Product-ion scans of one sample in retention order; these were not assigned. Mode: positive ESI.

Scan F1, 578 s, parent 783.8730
strong (>30%): 783.875
medium (5-30%): 782.222 781.880 781.525 764.190 720.647
weak (<5%): 782.273 781.949 780.651 756.532 651.771 417.263 364.252 226.957 175.142 124.087 87.045

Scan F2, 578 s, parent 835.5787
strong (>30%): 835.574 226.950
medium (5-30%): 833.611 833.102 832.686 831.628 702.858 583.888 438.284 430.916 362.924 90.977
weak (<5%): 832.639 829.549 784.203 783.186 567.889 274.157 186.122 174.081 170.149 158.961

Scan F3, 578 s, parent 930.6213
strong (>30%): 930.622
medium (5-30%): 928.646 928.136 907.620
weak (<5%): 927.698 909.625 909.124 908.621 908.121 902.583 901.598 885.103 879.106 878.599 844.064 679.459 603.402 362.929 337.108 226.950 203.127 87.044

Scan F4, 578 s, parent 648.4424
strong (>30%): 648.444
medium (5-30%): 646.929 646.436 337.104 226.952
weak (<5%): 646.765 646.662 646.589 645.523 629.431 629.103 628.741 628.079 611.385 603.292 338.112 306.212 243.938 242.937 228.820 117.087 101.072

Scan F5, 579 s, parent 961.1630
strong (>30%): 961.171 931.115
medium (5-30%): 959.646 958.183 957.323 932.151 931.616 930.634 908.615 679.456 624.829 556.852 226.953 216.924 184.890
weak (<5%): 950.288 938.297 932.093 643.385 486.318 362.923 270.975

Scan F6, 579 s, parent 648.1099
strong (>30%): 648.107 337.106
medium (5-30%): 646.425
weak (<5%): 646.333 645.515 645.465 644.960 629.759 629.412 628.435 628.085 590.860 515.886 338.110 226.954 216.920 186.133 90.979

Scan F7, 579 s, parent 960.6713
strong (>30%): 960.668
medium (5-30%): 932.128 931.624 931.111 930.614 226.952
weak (<5%): 958.706 957.659 957.166 956.777 939.340 938.981 937.638 932.635 907.602 885.624 516.328 439.865 200.960 181.952 158.964 117.092

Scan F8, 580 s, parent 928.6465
strong (>30%): 928.643 908.622 908.112 907.617
medium (5-30%): 926.760 926.688 925.702 925.615 924.622 909.132 884.619 878.599 857.605 692.848 430.905 417.243 337.108 226.955 226.120 158.971 87.046 81.029

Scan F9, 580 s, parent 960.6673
strong (>30%): 960.667
medium (5-30%): 958.700 956.765 932.132 931.634 931.130 930.614 226.955
weak (<5%): 959.156 958.177 957.997 957.686 957.303 943.312 937.128 524.944 488.877 475.273 420.886 284.815 158.964 117.092

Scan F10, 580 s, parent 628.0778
strong (>30%): 628.078
medium (5-30%): 626.438 625.530 613.080 340.361 226.951 163.005 158.962 87.049
weak (<5%): 625.386 625.316 623.819 613.412 610.663 524.062 489.213 409.259 390.281 362.929 326.867 285.102 216.919

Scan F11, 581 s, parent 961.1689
strong (>30%): 961.170
medium (5-30%): 959.649 931.632 931.122 930.620
weak (<5%): 959.188 958.708 958.650 958.424 958.354 958.187 957.623 957.332 956.747 938.310 932.146 908.607 908.127 488.783 365.134 226.952 218.924

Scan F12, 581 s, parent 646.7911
strong (>30%): 337.103
medium (5-30%): 644.491 628.076 623.586 620.428 611.881 554.377 545.368 408.266 350.213 175.136 158.964 117.090 100.084

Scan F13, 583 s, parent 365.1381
strong (>30%): 365.137
medium (5-30%): 226.952 158.965 90.977
weak (<5%): 363.240 345.095 339.119 320.866 255.132 243.098 227.958 219.137 204.926 184.892 129.990 129.073

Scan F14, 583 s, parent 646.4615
strong (>30%): 337.103
medium (5-30%): 644.459 644.314 619.402 611.391 604.752 383.259 305.875 271.154 247.830 175.135 87.042

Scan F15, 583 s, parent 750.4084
strong (>30%): 711.380 710.388 709.384
medium (5-30%): 748.615 748.504 747.625 747.493 733.493 730.179 712.388 709.169 701.478 695.338 694.368 693.346 631.438 624.172 447.908 411.285 333.063 332.155 226.954

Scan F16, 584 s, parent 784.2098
strong (>30%): 784.208
medium (5-30%): 782.564 782.221
weak (<5%): 782.674 782.096 781.881 781.642 781.525 781.198 776.238 764.531 737.507 728.491 545.367 525.861 430.910 325.211 305.871 226.951 101.075

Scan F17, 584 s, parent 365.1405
strong (>30%): 365.136
medium (5-30%): 226.950 158.964 90.978
weak (<5%): 363.249 362.161 361.217 360.923 334.299 316.952 307.267 252.872 243.098 230.984 228.951 227.953 203.067 187.029 184.881 159.968 108.986 91.983

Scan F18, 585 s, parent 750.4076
strong (>30%): 711.383 710.384 709.383
medium (5-30%): 748.509 747.635 747.486 712.379 695.347 693.344
weak (<5%): 748.622 694.369 649.104 648.775 595.983 471.151 447.906 378.829 362.924 243.944 226.951 175.106 158.961

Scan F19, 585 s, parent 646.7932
strong (>30%): 337.104 325.221
medium (5-30%): 643.576 640.786 553.367 447.287 438.289 409.789 338.106 267.844 267.177 186.130 117.090

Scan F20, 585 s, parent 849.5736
strong (>30%): 849.574
medium (5-30%): 847.583 847.094 845.594 827.085 826.569 805.529 226.955 216.924 158.959
weak (<5%): 847.246 847.166 846.926 846.689 846.595 827.600 821.058 798.036 783.542 441.319 322.234 215.165

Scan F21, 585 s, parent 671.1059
strong (>30%): 669.432 648.445 648.112
medium (5-30%): 669.605 668.650 668.451 668.413 667.571 667.427 667.109 651.667 649.115 648.777 648.312 647.775 647.437 362.928 300.284 282.281 228.955 226.953 158.965

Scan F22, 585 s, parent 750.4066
strong (>30%): 711.380 710.386 709.381
medium (5-30%): 748.508 712.379 695.344 694.353 693.345 653.320 226.948 158.965
weak (<5%): 747.648 747.591 747.490 713.384 655.325 631.428 362.922 319.036 299.024 215.130 185.124

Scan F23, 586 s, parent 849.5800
strong (>30%): 849.574
medium (5-30%): 847.580 845.581 827.060 826.569 805.529 798.043 226.945 158.965
weak (<5%): 847.110 846.594 846.538 845.038 829.847 827.569 812.064 793.212 648.106 474.146 395.938 351.767 90.976

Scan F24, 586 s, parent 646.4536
strong (>30%): 505.341 337.102 244.169 226.953
medium (5-30%): 642.867 621.428 447.296 381.252 364.227 344.906 339.327 286.861 267.179 215.146 186.125 117.088 87.043

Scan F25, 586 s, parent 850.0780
strong (>30%): 850.080
medium (5-30%): 847.681 847.636 827.083 226.950 158.963
weak (<5%): 847.570 847.528 847.111 846.269 846.073 845.936 827.584 826.572 825.524 814.521 807.047 805.523 441.318 430.911 336.934 140.075

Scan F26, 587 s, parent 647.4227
strong (>30%): 647.430
medium (5-30%): 628.415 467.306 389.253 337.105 273.185 186.122 117.090
weak (<5%): 644.538 632.094 595.725 468.316 460.676 439.289 438.289 338.099 331.207 313.198 267.177 247.837 233.176 229.148

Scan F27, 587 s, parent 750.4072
strong (>30%): 711.382 710.382 709.384
medium (5-30%): 748.503 747.485 712.387 710.206 695.352 694.354 693.344 653.323 441.282 331.139 226.951 158.962
weak (<5%): 748.759 748.593 709.509 709.286 488.191 447.899 409.233

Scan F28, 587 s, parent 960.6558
strong (>30%): 960.662
medium (5-30%): 958.187 957.168
weak (<5%): 958.688 958.003 957.668 956.975 956.732 938.670 938.156 937.642 937.145 936.633 930.619 914.120 894.554 893.552 540.247 294.940 226.952 203.129 87.044

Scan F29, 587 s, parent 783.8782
strong (>30%): 783.876
weak (<5%): 782.225 781.881 781.651 781.553 781.468 781.301 767.535 720.464 719.498 673.319 621.423 525.839 487.328 447.297 331.203 273.190 226.953 200.126 187.039 175.134 117.093

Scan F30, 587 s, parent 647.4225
strong (>30%): 647.425 337.106
medium (5-30%): 632.420 621.412 619.403 505.325 351.227 267.172 247.834 117.091
weak (<5%): 622.478 554.377 506.342 447.292 344.912 338.107 267.195 233.175 226.956 177.090 101.095

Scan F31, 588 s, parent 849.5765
strong (>30%): 849.576
medium (5-30%): 847.901 847.675 847.602 847.112 846.633 845.698 845.578 829.055 827.076 826.582 814.525 798.070 797.559 226.951 200.955
weak (<5%): 448.920 420.283 362.923 161.121 158.963 130.972

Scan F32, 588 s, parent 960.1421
strong (>30%): 960.144
medium (5-30%): 958.172 957.663 957.162 937.142 936.642
weak (<5%): 957.997 956.982 955.726 938.137 937.642 931.133 908.133 894.584 893.551 705.456 661.447 563.392 539.244 365.144 337.106 226.952

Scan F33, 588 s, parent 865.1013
strong (>30%): 865.102 593.278 592.267 533.254
medium (5-30%): 863.573 861.587 861.263 842.246 841.917 594.276 593.199 565.278 534.258 519.236 505.209 460.228 459.217 445.210 443.335 362.934 226.951
weak (<5%): 461.223

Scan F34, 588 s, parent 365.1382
strong (>30%): 365.135
medium (5-30%): 226.952 158.964 90.977
weak (<5%): 363.257 363.182 363.167 362.231 244.309 244.107 228.921 227.951 227.131 226.898 223.090 218.104 193.989 184.888 163.070 163.000 161.016 158.826

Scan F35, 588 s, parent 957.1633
strong (>30%): 957.163 953.739 937.644 937.133 936.638 226.951 87.045
medium (5-30%): 955.175 952.630 939.662 938.139 923.621 907.632 899.587 893.407 679.469 540.258 447.303 352.901 341.191 337.105 186.125

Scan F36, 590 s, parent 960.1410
strong (>30%): 960.141
medium (5-30%): 957.667 957.164 937.139
weak (<5%): 958.162 957.740 956.756 956.628 938.127 937.635 936.637 931.134 908.629 894.559 893.552 684.877 540.252 539.243 337.100 226.946 158.962 87.046

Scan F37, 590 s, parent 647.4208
strong (>30%): 647.426
medium (5-30%): 337.105
weak (<5%): 645.781 645.589 447.288 372.987 252.993 247.826 229.141 215.132 117.090 99.081 87.046

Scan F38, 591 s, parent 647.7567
strong (>30%): 647.762 337.107
weak (<5%): 646.148 645.916 645.775 644.132 632.423 632.099 438.293 389.258 380.749 379.908 338.109 299.157 243.939 87.043

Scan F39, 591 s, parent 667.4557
strong (>30%): 667.459 226.951
medium (5-30%): 649.099 648.787 648.463 648.434 648.102 647.442 362.928 158.965 101.073 90.979
weak (<5%): 664.473 586.432 340.243 330.215 318.305 267.190 266.279 265.962 226.904 213.113

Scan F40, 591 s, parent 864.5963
strong (>30%): 864.599 593.278 592.265 533.255 460.225 226.954
medium (5-30%): 861.679 861.605 861.257 860.908 860.581 842.256 841.923 505.227 473.239 461.238 459.214 447.209 445.197 443.333 433.235 158.965

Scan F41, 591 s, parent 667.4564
strong (>30%): 667.456 226.951
medium (5-30%): 665.443 664.466 648.785 648.443 648.103 647.751 647.428 430.910 362.922 311.295 158.964
weak (<5%): 665.771 652.197 649.100 605.598 306.209 294.941 184.876 90.975 80.943

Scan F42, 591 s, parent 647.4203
strong (>30%): 647.426 337.105
medium (5-30%): 645.781 539.346 338.107 226.951 87.043
weak (<5%): 645.568 645.432 632.093 463.380 389.255 273.183 258.161 81.032

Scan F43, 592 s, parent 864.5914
strong (>30%): 864.600 593.275 592.266 533.254
medium (5-30%): 862.622 861.591 861.259 860.922 860.572 860.245 842.250 519.237 505.228 492.256 461.235 460.228 459.215 443.342 433.242 431.189 226.951 158.966

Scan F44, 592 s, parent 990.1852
strong (>30%): 990.184 960.142 959.644
medium (5-30%): 988.655 985.786 972.092 966.151 961.659 961.179 961.126 960.657 917.717 787.858 658.904 362.932 352.902 243.940 226.947 158.967
weak (<5%): 938.136 661.460 614.864

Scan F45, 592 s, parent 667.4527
strong (>30%): 667.449
medium (5-30%): 648.442 648.096 647.760 430.917 362.925 226.954 158.963
weak (<5%): 665.352 662.095 648.767 365.138 362.886 306.208 305.201 294.937 273.188 267.169 101.070 90.973 81.031

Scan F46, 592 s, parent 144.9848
strong (>30%): 144.982 121.966
medium (5-30%): 131.962
weak (<5%): 123.962

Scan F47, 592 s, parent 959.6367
strong (>30%): 959.636
medium (5-30%): 957.658 937.633 937.133 936.635 894.558 893.552 539.239
weak (<5%): 957.312 957.163 956.982 956.763 938.136 915.547 914.140 908.116 895.550 615.256 540.244 226.948 90.975 87.044

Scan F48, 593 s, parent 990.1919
strong (>30%): 990.185 988.667
medium (5-30%): 988.540 987.791 987.685 987.491 987.171 986.789 985.805 966.655 961.183 961.064 960.658 960.138 959.642 928.267 902.102 218.942 158.963
weak (<5%): 961.680 960.533 226.945

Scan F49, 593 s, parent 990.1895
strong (>30%): 990.190 988.671
medium (5-30%): 987.721 986.793 961.164 960.672 960.144 959.649 430.929 362.927 226.950 158.963
weak (<5%): 988.482 988.270 985.789 985.604 961.686 855.823 563.394 447.898 311.010 294.943

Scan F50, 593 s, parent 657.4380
strong (>30%): 657.440 655.426 654.470 409.262 117.091
medium (5-30%): 655.582 654.162 637.200 524.345 453.898 371.249 337.101 320.849 305.875 233.191 227.807 226.943 216.925 184.890 158.966 135.104 99.083

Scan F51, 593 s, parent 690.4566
strong (>30%): 668.456 668.127 667.794 667.457 667.109
medium (5-30%): 690.462 688.640 688.542 687.647 687.547 687.123 686.792 667.641 648.786 626.842 604.405 445.270 435.367 279.175 216.920 196.106 90.977

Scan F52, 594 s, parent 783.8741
strong (>30%): 783.877
weak (<5%): 782.230 782.146 781.926 781.885 781.653 779.632 737.504 661.460 563.381 558.613 555.374 554.883 503.323 466.297 447.294 380.243 351.228 305.876 226.953 157.105 87.043

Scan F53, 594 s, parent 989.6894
strong (>30%): 989.690
medium (5-30%): 987.215 986.782 960.661 960.144 959.659 226.951 158.965
weak (<5%): 987.732 987.056 985.808 961.169 960.004 954.064 894.316 744.483 737.516 683.488 677.458 519.334 317.026 299.200

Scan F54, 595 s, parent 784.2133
strong (>30%): 784.212
medium (5-30%): 782.550
weak (<5%): 782.217 782.145 782.075 781.715 781.640 781.509 780.665 780.514 763.514 737.513 720.009 679.461 496.837 496.333 467.821 467.310 305.877 226.952 99.082

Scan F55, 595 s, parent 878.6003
strong (>30%): 878.602 875.587 874.587 596.289 595.284 594.277 593.274 535.259
medium (5-30%): 876.605 876.272 876.017 861.253 860.569 856.113 855.589 843.579 596.223 536.276 461.249 460.228 226.954 158.965

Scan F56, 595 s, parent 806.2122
strong (>30%): 802.880 802.545 802.211 784.212 783.878 783.540 226.952
medium (5-30%): 804.664 804.230 803.644 803.554 803.225 802.806 802.267 802.136 784.875 784.552 634.892 498.901 430.922 362.923 158.962

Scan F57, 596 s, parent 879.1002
strong (>30%): 879.096
medium (5-30%): 877.120 876.632 875.590 874.594 860.943 860.212 856.113 855.597 846.071 843.558 608.904 596.285 595.393 595.289 594.268 536.267 535.259 533.267 462.238 298.974 226.950

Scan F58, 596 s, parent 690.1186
strong (>30%): 668.123 667.793 667.455
medium (5-30%): 688.610 687.593 687.529 687.452 687.114 686.784 686.455 678.030 668.467 667.104 666.786 649.966 645.278 556.862 438.290 362.924 336.956 226.947 133.987

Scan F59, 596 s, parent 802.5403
strong (>30%): 802.544 784.211 783.876 783.537 362.929 226.951
medium (5-30%): 800.899 800.557 800.035 799.638 799.576 799.504 787.070 784.876 784.535 783.762 498.892 430.920 364.395 268.185 158.963 90.978

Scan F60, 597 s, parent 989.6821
strong (>30%): 989.682
weak (<5%): 987.808 987.715 987.655 987.207 986.672 986.175 985.799 966.147 965.653 960.663 960.137 959.655 750.773 679.468 603.399 498.919 362.925 337.101 226.948 158.964 157.123

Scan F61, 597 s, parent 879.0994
strong (>30%): 879.096
medium (5-30%): 877.128 875.601 874.573 863.697 856.097 855.601 844.044 734.881 599.203 596.286 595.284 594.280 579.236 565.423 550.390 540.443 536.266 534.254 226.948 158.964 157.125

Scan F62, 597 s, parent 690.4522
strong (>30%): 668.130 667.790 667.453 226.952
medium (5-30%): 688.641 687.556 687.513 687.453 687.131 686.443 669.151 668.823 668.783 668.462 668.306 667.925 667.562 667.120 666.774 415.263 264.165 216.924

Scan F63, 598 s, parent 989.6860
strong (>30%): 989.684
medium (5-30%): 987.698
weak (<5%): 988.052 987.805 987.205 986.693 986.261 986.190 985.729 969.680 966.672 966.167 965.659 959.652 936.640 679.453 674.866 279.154 271.154 241.105 226.951 158.964

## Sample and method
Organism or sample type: Homo sapiens
MS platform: maXis
Material: feces
Title: Danone fermentation study
